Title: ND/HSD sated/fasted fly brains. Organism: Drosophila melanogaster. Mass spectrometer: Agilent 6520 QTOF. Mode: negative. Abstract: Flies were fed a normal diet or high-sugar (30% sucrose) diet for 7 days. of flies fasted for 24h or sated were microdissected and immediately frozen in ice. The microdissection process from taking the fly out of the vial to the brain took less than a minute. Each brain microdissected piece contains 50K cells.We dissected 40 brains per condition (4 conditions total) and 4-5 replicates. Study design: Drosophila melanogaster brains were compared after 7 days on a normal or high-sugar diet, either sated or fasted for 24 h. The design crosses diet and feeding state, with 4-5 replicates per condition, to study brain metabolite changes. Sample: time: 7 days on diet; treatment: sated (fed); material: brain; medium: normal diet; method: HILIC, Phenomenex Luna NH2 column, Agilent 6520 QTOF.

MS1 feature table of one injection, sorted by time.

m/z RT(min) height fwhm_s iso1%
198.074 5.86 2.2e3 38 -
691.210 5.86 1.5e3 54 -
757.156 5.86 1.2e3 44 -
499.109 5.86 1.1e3 40 -
271.102 5.86 1.0e3 27 -
212.075 5.86 9.5e2 14 -
116.963 5.86 9.1e2 49 -
239.125 5.86 8.6e2 28 -
417.039 5.88 9.6e2 6 -
453.092 5.88 8.9e2 28 -
781.482 5.88 7.4e2 27 -
714.506 5.90 1.2e3 85 55
121.030 5.90 1.2e3 25 -
250.014 5.90 7.6e2 12 -
177.043 5.90 7.5e2 10 -
423.106 5.91 1.9e3 12 -
727.188 5.91 1.9e3 44 -
388.119 5.91 8.7e2 8 -
180.060 5.91 8.0e2 45 -
415.040 5.95 1.4e3 43 -
691.978 5.95 1.1e3 32 -
738.507 5.95 9.2e2 85 -
366.261 5.95 8.3e2 17 -
294.177 5.96 1.2e3 9 -
741.183 5.98 2.0e3 50 -
779.470 5.98 1.2e3 36 62
407.263 5.98 8.3e2 31 -
728.192 5.98 7.4e2 21 -
453.288 5.98 7.3e2 20 -
842.250 6.00 1.1e3 26 -
234.043 6.00 9.7e2 10 -
509.289 6.00 8.7e2 15 -
364.243 6.00 8.7e2 11 -
381.083 6.01 2.7e3 35 -
836.245 6.01 2.0e3 27 -
193.054 6.01 1.6e3 122 -
421.038 6.01 9.4e2 10 -
858.225 6.01 8.5e2 27 64
349.201 6.01 7.8e2 16 -
257.241 6.01 7.4e2 7 -
500.135 6.03 1.9e3 26 -
821.273 6.05 1.3e3 34 -
342.276 6.05 9.5e2 23 -
505.048 6.05 9.0e2 40 -
177.039 6.05 8.6e2 13 -
310.002 6.05 8.4e2 26 -
516.116 6.06 1.6e3 21 -
595.231 6.06 1.3e3 28 -
744.546 6.06 1.2e3 13 -
554.129 6.06 7.5e2 12 -
196.058 6.08 2.5e3 46 -
729.561 6.08 1.4e3 75 40
239.075 6.08 1.1e3 32 -
173.957 6.08 9.7e2 45 -
120.038 6.08 9.6e2 42 -
235.180 6.08 9.4e2 21 -
325.977 6.08 7.8e2 15 -
611.194 6.08 7.7e2 15 -
226.189 6.11 2.8e3 42 -
269.090 6.11 1.8e3 24 -
507.265 6.11 1.6e3 9 -
728.558 6.13 2.5e3 159 -
205.083 6.13 1.2e3 5 -
252.105 6.13 1.1e3 19 -
357.248 6.13 9.3e2 43 -
172.015 6.13 8.1e2 16 -
129.057 6.13 7.2e2 13 -
232.026 6.15 2.5e3 38 -
609.192 6.15 1.3e3 32 -
594.219 6.15 8.6e2 34 -
837.247 6.15 7.5e2 24 -
343.253 6.16 1.6e3 11 -
514.131 6.16 1.3e3 27 -
741.524 6.16 1.0e3 52 -
156.063 6.18 9.6e2 13 -
282.083 6.20 2.1e3 25 -
593.216 6.21 2.4e3 35 -
538.162 6.21 1.0e3 39 -
447.133 6.23 2.2e3 39 33
538.171 6.23 1.1e3 46 -
285.100 6.25 1.9e3 51 -
248.000 6.25 9.5e2 21 -
727.546 6.26 1.1e3 68 -
118.073 6.28 1.1e3 18 -
249.032 6.28 9.8e2 12 -
288.021 6.28 8.2e2 32 -
589.165 6.28 8.0e2 19 -
302.119 6.28 7.8e2 37 -
732.262 6.30 1.6e3 7 -
509.284 6.30 1.0e3 25 -
399.064 6.31 2.1e3 8 -
584.155 6.31 1.5e3 11 -
186.055 6.31 1.1e3 24 -
68.051 6.31 1.1e3 32 -
342.278 6.31 8.8e2 15 -
326.127 6.33 2.2e3 44 -
356.102 6.33 1.5e3 34 -
621.126 6.33 1.1e3 33 -
430.163 6.33 1.0e3 10 -
744.550 6.33 9.2e2 68 52
267.075 6.35 2.7e3 29 14
241.037 6.35 2.6e3 29 18
546.407 6.35 8.7e2 11 -
174.955 6.35 8.5e2 43 -
789.247 6.36 1.2e3 36 -
698.215 6.36 1.0e3 27 -
483.268 6.36 7.3e2 14 -
143.033 6.36 7.2e2 14 -
299.069 6.38 2.4e3 29 -
317.090 6.38 2.0e3 24 -
247.998 6.38 8.4e2 9 -
367.106 6.38 8.1e2 32 -
388.131 6.38 7.4e2 6 -
659.206 6.38 7.3e2 26 -
321.052 6.38 7.2e2 10 -
445.126 6.40 2.0e3 25 37
261.046 6.40 1.6e3 37 -
910.298 6.40 1.1e3 41 43
604.155 6.40 9.4e2 17 -
947.252 6.40 8.6e2 45 -
682.242 6.41 1.8e3 30 -
391.148 6.41 1.2e3 27 -
282.251 6.41 8.4e2 21 -
415.037 6.41 8.0e2 8 -
809.225 6.41 7.6e2 19 -
115.156 6.41 7.4e2 49 -
376.141 6.43 2.7e3 33 -
415.152 6.43 2.0e3 32 -
624.199 6.43 1.4e3 41 -
212.068 6.43 9.2e2 20 -
357.247 6.43 9.1e2 12 -
260.062 6.43 7.2e2 9 -
909.296 6.45 2.8e3 43 -
732.251 6.45 2.0e3 20 45
787.242 6.45 2.0e3 28 -
748.234 6.45 9.9e2 22 -
472.197 6.45 9.5e2 30 -
277.014 6.45 7.4e2 20 -
210.043 6.45 7.1e2 25 -
619.131 6.46 1.8e3 34 -
246.074 6.46 9.8e2 20 -
406.114 6.48 2.0e3 48 -
643.229 6.48 1.3e3 24 -
103.055 6.48 1.2e3 30 -
589.163 6.48 8.1e2 13 -
546.412 6.48 8.1e2 8 -
461.041 6.48 7.7e2 10 -
362.108 6.48 7.5e2 12 -
277.218 6.50 1.5e3 13 -
529.164 6.50 1.5e3 52 -
159.092 6.50 1.5e3 34 -
368.160 6.50 8.8e2 14 -
112.039 6.50 7.8e2 45 -
603.156 6.51 2.8e3 36 40
870.282 6.51 1.6e3 18 -
544.144 6.51 1.4e3 55 -
788.248 6.51 1.0e3 23 -
135.970 6.51 8.8e2 19 -
155.946 6.51 7.8e2 32 -
351.129 6.53 1.5e3 37 -
266.011 6.53 9.4e2 9 -
483.266 6.53 7.3e2 23 -
282.080 6.55 2.3e3 33 -
205.157 6.55 1.1e3 12 -
253.114 6.55 7.5e2 21 -
677.214 6.56 1.1e3 8 -
286.094 6.56 9.2e2 15 -
423.107 6.56 8.2e2 25 -
691.977 6.58 1.3e3 22 -
368.156 6.58 8.0e2 20 -
112.041 6.58 7.6e2 13 -
165.191 6.58 7.2e2 34 -
263.047 6.58 7.2e2 15 -
232.027 6.63 1.4e3 40 -
931.278 6.63 1.0e3 38 -
483.126 6.63 8.0e2 30 -
351.123 6.65 1.3e3 8 -
509.195 6.65 9.9e2 34 -
741.528 6.65 8.7e2 30 -
357.251 6.65 7.5e2 14 -
301.063 6.66 2.2e3 49 -
351.080 6.66 2.1e3 31 -
352.131 6.66 1.2e3 31 -
174.957 6.68 7.9e2 14 -
344.261 6.70 1.1e3 47 -
235.180 6.70 1.1e3 77 -
593.218 6.70 9.9e2 19 -
246.073 6.70 9.5e2 14 -
174.954 6.70 7.9e2 34 -
118.069 6.70 7.3e2 23 -
342.276 6.71 8.1e2 14 -
870.263 6.73 2.0e3 12 38
491.361 6.73 1.0e3 11 -
138.020 6.73 9.8e2 37 -
649.185 6.73 8.2e2 78 -
299.258 6.73 8.1e2 22 -
677.204 6.75 2.2e3 12 30
295.225 6.75 9.3e2 25 -
281.988 6.76 9.6e2 14 -
362.109 6.76 8.3e2 11 -
320.076 6.78 1.4e3 11 -
336.106 6.78 1.1e3 25 -
329.106 6.78 9.6e2 13 -
481.257 6.80 1.5e3 23 -
564.109 6.80 1.2e3 4 -
529.148 6.81 1.2e3 7 -
836.249 6.81 8.9e2 13 -
197.153 6.81 8.6e2 8 -
280.263 6.81 8.1e2 24 -
267.077 6.81 7.3e2 9 -
282.036 6.81 7.2e2 8 -
286.187 6.83 2.0e3 92 -
643.205 6.83 1.2e3 8 -
876.237 6.83 7.7e2 19 -
201.175 6.83 7.5e2 14 -
246.072 6.83 7.5e2 22 -
294.121 6.83 7.2e2 15 -
685.369 6.86 2.8e3 47 -
390.090 6.86 1.4e3 14 -
129.091 6.86 9.9e2 152 -
388.115 6.86 9.5e2 60 -
199.297 6.86 8.0e2 33 -
886.256 6.86 7.8e2 53 -
593.211 6.88 9.0e2 20 -
177.040 6.90 8.4e2 21 -
232.032 6.90 7.7e2 12 -
572.145 6.90 7.4e2 8 -
627.204 6.91 2.5e3 52 -
197.156 6.91 7.2e2 5 -
643.186 6.93 1.4e3 36 -
337.048 6.93 8.9e2 19 -
723.181 6.93 7.7e2 11 -
322.008 6.95 2.0e3 119 -
344.119 6.95 1.6e3 49 -
453.092 6.95 1.1e3 29 -
342.277 6.96 9.3e2 12 -
628.208 6.96 8.5e2 52 -
197.153 6.98 1.3e3 25 -
329.111 6.98 7.6e2 9 -
699.164 6.98 7.3e2 19 -
663.193 7.00 7.3e2 31 -
321.073 7.01 1.4e3 49 -
151.044 7.01 1.1e3 33 -
362.115 7.01 8.4e2 41 -
207.999 7.01 7.2e2 19 -
494.142 7.03 2.4e3 43 -
871.248 7.03 1.4e3 50 -
483.127 7.05 1.3e3 9 -
287.096 7.05 8.6e2 21 -
662.196 7.06 1.2e3 44 -
193.052 7.06 1.2e3 27 -
481.058 7.06 1.1e3 104 -
287.101 7.06 9.5e2 32 -
461.042 7.08 1.2e3 65 -
320.080 7.10 2.0e3 45 -
856.261 7.10 1.2e3 43 -
1033.325 7.10 1.1e3 44 -
135.031 7.10 1.1e3 18 -
686.377 7.10 1.0e3 21 -
281.986 7.10 9.7e2 16 -
284.266 7.10 7.4e2 50 -
514.139 7.11 2.4e3 67 -
530.114 7.11 1.5e3 24 -
117.071 7.11 1.3e3 9 -
876.241 7.11 1.2e3 46 -
628.302 7.11 1.1e3 56 -
892.221 7.11 1.0e3 33 44
161.045 7.11 1.0e3 31 -
691.210 7.13 2.6e3 63 31
173.956 7.13 7.3e2 33 -
550.115 7.15 2.0e3 18 -
727.187 7.15 1.8e3 66 -
564.094 7.15 1.4e3 31 -
723.181 7.15 9.1e2 26 -
872.237 7.15 8.5e2 45 -
326.125 7.15 8.0e2 51 -
855.261 7.16 2.2e3 48 -
448.036 7.16 1.5e3 32 -
1030.013 7.16 1.0e3 137 -
446.038 7.16 9.8e2 17 -
387.115 7.18 2.2e3 76 -
572.154 7.18 1.5e3 38 30
337.051 7.18 9.3e2 13 -
677.182 7.20 2.4e3 40 -
244.137 7.20 1.6e3 17 -
1085.278 7.20 9.9e2 24 -
1069.306 7.20 7.5e2 44 -
707.211 7.21 9.5e2 62 -
439.082 7.21 9.5e2 25 -
538.168 7.21 9.5e2 32 -
1034.997 7.21 9.3e2 72 -
628.201 7.21 8.1e2 11 -
340.134 7.21 7.7e2 10 -
663.186 7.21 7.2e2 7 -
361.115 7.23 1.2e3 62 -
120.038 7.23 1.2e3 52 -
193.055 7.23 1.1e3 14 -
586.253 7.23 8.8e2 23 -
515.143 7.23 7.6e2 17 -
164.187 7.25 1.2e3 22 -
246.019 7.25 1.1e3 25 -
594.133 7.25 1.0e3 55 -
150.933 7.25 8.0e2 29 -
204.009 7.26 7.3e2 50 -
566.090 7.28 1.0e3 34 -
500.131 7.28 9.2e2 22 -
212.074 7.28 7.2e2 10 -
550.109 7.30 2.2e3 44 -
423.040 7.30 1.1e3 33 -
892.215 7.30 9.0e2 20 44
206.003 7.31 2.0e3 37 -
301.065 7.31 1.6e3 7 -
499.110 7.31 1.0e3 62 -
215.033 7.31 1.0e3 12 -
716.522 7.31 9.3e2 52 -
266.013 7.33 2.7e3 79 -
281.988 7.33 1.2e3 64 -
177.041 7.36 7.5e2 25 -
258.920 7.38 9.1e2 26 -
235.182 7.38 8.4e2 6 -
185.154 7.40 1.6e3 28 -
481.058 7.40 1.4e3 40 -
340.136 7.40 7.8e2 19 -
423.108 7.41 2.2e3 32 -
743.176 7.41 1.7e3 54 -
483.132 7.41 1.7e3 52 -
529.132 7.41 1.0e3 22 -
215.036 7.41 9.8e2 33 -
208.001 7.41 9.0e2 23 -
1015.985 7.43 1.4e3 182 -
530.115 7.45 1.0e3 23 -
479.155 7.45 8.9e2 33 -
728.189 7.46 8.6e2 71 -
246.020 7.48 7.3e2 19 -
359.966 7.53 9.2e2 32 -
500.139 7.53 8.1e2 11 -
249.031 7.55 1.4e3 10 -
225.073 7.55 9.7e2 17 -
439.073 7.56 8.1e2 7 -
293.179 7.60 8.1e2 21 -
320.083 7.60 8.0e2 10 -
534.123 7.63 1.8e3 76 -
207.999 7.65 7.6e2 45 -
691.978 7.66 1.8e3 7 -
113.023 7.66 8.9e2 21 -
1031.984 7.66 8.6e2 8 -
400.076 7.68 1.0e3 44 -
500.131 7.68 9.3e2 10 -
154.048 7.70 1.3e3 46 -
417.040 7.70 7.4e2 18 -
247.999 7.71 8.3e2 10 -
516.111 7.73 7.5e2 19 -
261.054 7.75 7.8e2 17 -
978.980 7.76 1.6e3 15 -
119.976 7.76 9.8e2 48 -
225.077 7.78 1.2e3 9 -
241.214 7.78 7.5e2 9 -
423.042 7.80 1.6e3 11 -
335.052 7.80 8.7e2 14 -
177.043 7.80 8.5e2 20 -
116.963 7.81 1.2e3 24 -
415.041 7.83 1.3e3 70 -
232.027 7.83 1.2e3 57 -
112.986 7.85 1.0e3 12 -
212.075 7.85 8.0e2 26 -
490.355 7.85 7.7e2 16 -
199.171 7.86 1.6e3 7 -
256.238 7.86 8.6e2 7 -
385.073 7.90 1.5e3 81 -
259.073 7.90 1.1e3 57 -
286.186 7.90 9.1e2 38 -
261.060 7.91 7.9e2 7 -
199.069 7.91 7.3e2 7 -
115.064 7.96 2.8e3 37 -
387.111 7.96 8.3e2 9 -
249.032 7.98 2.1e3 62 -
423.099 7.98 2.1e3 4 -
421.041 7.98 1.6e3 59 -
132.935 7.98 9.7e2 10 -
274.051 7.98 7.9e2 53 -
270.877 7.98 7.8e2 22 -
225.082 8.00 1.4e3 17 -
339.034 8.00 7.9e2 18 -
212.069 8.00 7.4e2 9 -
423.036 8.01 1.3e3 9 -
343.990 8.01 8.5e2 40 -
431.158 8.03 2.8e3 47 -
281.988 8.03 8.5e2 24 -
254.008 8.03 7.8e2 33 -
345.087 8.06 8.3e2 9 -
343.986 8.06 7.7e2 17 -
415.037 8.08 9.4e2 27 -
258.182 8.10 1.3e3 62 -
261.058 8.11 1.2e3 53 -
423.105 8.15 1.3e3 15 -
185.026 8.16 7.2e2 13 -
225.083 8.18 1.2e3 25 -
217.029 8.20 1.0e3 34 -
315.252 8.20 9.5e2 23 -
432.159 8.20 8.0e2 16 -
